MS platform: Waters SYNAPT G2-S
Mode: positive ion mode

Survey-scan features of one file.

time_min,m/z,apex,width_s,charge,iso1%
14.84,842.4494,3.1e3,17,-,-
14.84,831.7567,3.0e3,35,-,-
14.84,768.8745,2.6e3,33,-,-
14.84,830.5876,2.4e3,46,-,-
14.84,833.0461,2.0e3,26,-,-
14.90,769.2374,7.2e3,38,-,-
14.90,769.0598,5.0e3,59,-,-
14.90,845.7538,3.8e3,56,2,130
14.90,817.6759,2.9e3,47,-,-
14.90,829.2521,2.6e3,38,-,-
14.90,832.4179,2.5e3,37,-,-
14.90,819.8000,2.5e3,30,-,-
14.98,769.1459,7.1e3,51,-,-
14.98,846.0642,6.6e3,75,-,-
14.98,845.9661,6.5e3,51,-,-
14.98,845.8609,6.0e3,63,-,-
14.98,848.3565,3.8e3,47,-,-
14.98,849.2453,3.2e3,26,-,-
14.98,769.5050,3.1e3,42,-,-
14.98,834.4041,2.9e3,33,-,-
14.98,814.0413,2.6e3,34,-,-
14.98,835.4210,2.6e3,54,-,-
14.98,817.7402,1.9e3,26,-,-
15.04,846.1636,5.9e3,56,-,-
15.04,746.3866,4.9e3,46,-,-
15.04,705.1361,4.9e3,59,-,-
15.04,705.2186,4.6e3,38,-,-
15.04,794.4170,3.8e3,30,2,91
15.04,845.7684,3.6e3,67,2,133
15.04,816.4231,3.2e3,26,-,-
15.04,837.4244,2.8e3,37,-,-
15.04,805.4037,2.7e3,38,-,-
15.04,846.3712,2.6e3,33,-,-
15.04,763.6401,2.5e3,30,-,-
15.04,826.3808,2.5e3,38,-,-
15.04,761.5649,2.0e3,42,-,-
15.13,828.8669,7.2e3,25,-,-
15.13,814.4096,6.3e3,42,-,-
15.13,829.0525,6.0e3,21,-,-
15.13,814.2273,5.8e3,30,-,-
